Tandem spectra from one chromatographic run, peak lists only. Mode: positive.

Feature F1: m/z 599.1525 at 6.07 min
m/e                RelativeIntensity
123.943            0.301
156.943            0.325
198.129            0.455
206.903            0.406
225.116            0.317
261.128            0.293
309.033            0.309
355.140            0.244
365.219            1.000
371.156            0.374
412.225            0.301
484.187            0.244
502.836            0.398
503.117            0.317
505.318            0.374
511.874            0.244
514.724            0.236
515.901            0.260
546.999            0.244
552.351            0.602
557.278            0.309
596.899            0.358

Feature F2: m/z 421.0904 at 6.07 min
m/e                RelativeIntensity
113.967            0.444
146.979            1.000
147.010            0.282
219.854            0.222
221.053            0.658
222.055            0.291
239.883            0.205
255.826            0.273
261.125            0.410
273.032            0.291
282.215            0.402
313.200            0.248
321.144            0.556
322.143            0.282
340.178            0.444
378.129            0.214
383.157            0.273
401.160            0.376
419.169            0.615
419.198            0.145
419.264            0.111

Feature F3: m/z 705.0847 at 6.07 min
m/e                RelativeIntensity
107.971            0.516
133.947            0.412
140.956            0.433
153.082            0.567
156.943            0.412
167.031            0.443
220.941            0.392
279.084            0.423
282.874            0.402
355.177            0.402
357.148            1.000
371.165            0.990
387.126            0.392
389.157            0.536
402.190            0.371
421.254            0.402
436.113            0.412
499.196            0.423
519.000            0.412
556.104            0.423
635.384            0.361
680.035            0.557

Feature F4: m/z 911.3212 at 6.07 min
m/e                RelativeIntensity
107.967            0.867
231.029            0.889
243.932            0.733
288.945            0.667
334.880            0.933
371.168            1.000
421.238            0.644
433.142            0.667
439.153            0.822
458.339            0.644
473.123            0.800
483.075            0.600
506.122            0.756
577.822            0.778
584.193            0.689
642.644            0.889
715.110            0.644
720.341            0.867
765.134            0.822
803.265            0.667
881.044            0.689
909.383            0.622

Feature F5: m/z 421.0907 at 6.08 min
m/e                RelativeIntensity
102.087            0.209
107.981            0.297
116.069            0.243
146.981            1.000
172.069            0.277
175.127            0.257
203.041            0.378
204.050            0.263
204.933            0.338
216.113            0.263
221.055            0.791
236.984            0.243
283.996            0.291
321.145            0.872
322.143            0.196
322.865            0.209
357.872            0.250
378.319            0.223
392.249            0.250
397.708            0.372
419.169            0.318
419.222            0.203

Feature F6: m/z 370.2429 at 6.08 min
m/e                RelativeIntensity
100.111            0.571
101.104            0.077
101.118            0.071
109.107            0.072
129.969            0.072
134.895            0.084
142.159            1.000
143.163            0.240
145.191            0.062
152.045            0.071
162.131            0.082
187.019            0.064
195.068            0.076
202.180            0.276
203.181            0.074
213.049            0.066
275.158            0.076
277.053            0.081
283.258            0.069
324.324            0.114
325.327            0.113
327.179            0.069

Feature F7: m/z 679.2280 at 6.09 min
m/e                RelativeIntensity
199.094            0.442
261.116            0.337
288.201            0.488
324.874            0.407
328.003            0.395
335.215            0.465
356.169            0.407
357.151            0.512
363.125            0.349
365.119            0.384
366.867            0.442
371.163            1.000
387.130            0.384
419.177            0.477
422.230            0.535
442.814            0.361
467.744            0.523
471.185            0.384
475.915            0.384
524.975            0.395
568.075            0.465
676.044            0.372

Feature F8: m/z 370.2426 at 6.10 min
m/e                RelativeIntensity
100.112            0.389
101.110            0.046
108.062            0.033
109.103            0.035
117.068            0.050
119.023            0.038
142.159            1.000
143.161            0.149
146.116            0.033
159.004            0.053
185.026            0.043
202.180            0.156
203.185            0.036
212.030            0.042
255.238            0.059
272.763            0.059
283.263            0.037
286.110            0.036
317.310            0.036
324.324            0.042
325.325            0.038
368.431            0.038

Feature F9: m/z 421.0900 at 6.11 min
m/e                RelativeIntensity
146.984            1.000
193.096            0.367
203.039            0.324
221.050            0.353
266.079            0.245
277.132            0.223
278.914            0.216
291.022            0.302
298.289            0.273
305.092            0.338
310.038            0.345
314.882            0.432
320.822            0.273
321.147            0.295
322.136            0.259
322.164            0.252
344.065            0.252
365.134            0.317
377.865            0.410
383.173            0.180
419.178            0.194
419.242            0.273

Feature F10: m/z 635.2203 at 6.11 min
m/e                RelativeIntensity
109.099            1.000
166.204            0.674
189.778            0.652
282.275            0.783
344.826            0.674
351.131            0.630
357.154            0.934
358.146            0.956
359.127            0.717
365.138            0.761
383.157            0.717
385.893            0.891
418.884            0.630
421.213            0.956
422.214            0.739
469.161            0.913
485.098            0.696
509.112            0.696
567.098            0.826
604.332            1.000
619.381            0.739
633.443            0.804

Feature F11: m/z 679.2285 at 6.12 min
m/e                RelativeIntensity
132.988            0.583
207.072            0.650
305.920            0.683
329.171            1.000
339.162            0.917
365.130            0.667
367.217            0.617
367.999            0.733
371.156            0.717
372.169            0.783
375.158            0.617
386.953            0.867
397.227            0.766
421.205            0.966
421.241            0.650
424.175            0.617
433.146            0.600
456.155            0.833
515.884            0.633
535.298            0.667
559.318            0.683
575.131            0.583

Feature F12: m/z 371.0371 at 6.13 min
m/e                RelativeIntensity
100.111            0.573
101.122            0.261
142.118            0.246
142.158            1.000
143.163            0.185
151.021            0.156
172.014            0.156
179.121            0.156
185.032            0.185
228.992            0.171
240.916            0.161
240.990            0.199
273.088            0.180
283.061            0.208
295.032            0.199
310.311            0.147
315.165            0.180
324.351            0.190
325.333            0.175
339.158            0.194
368.439            0.161
369.138            0.152

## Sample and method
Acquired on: maXis
Preparation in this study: Compounds diluted from 10 mM DMSO stock into methanol to 10 µM; Kinetex C18 column, 7 min water-acetonitrile gradient with 0.1% formic acid, Bruker maXis qTOF, positive ESI, data-dependent MS/MS.
Sample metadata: extract: methanol; method: Bruker maXis qTOF, C18, positive ESI, data-dependent MS/MS; material: 8,8-Dimethyl-10H-pyrano[2,3-f]chromen-2,9-dione; run type: standard
Data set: Pretwick Phytochemical Library (NIH)
Accession: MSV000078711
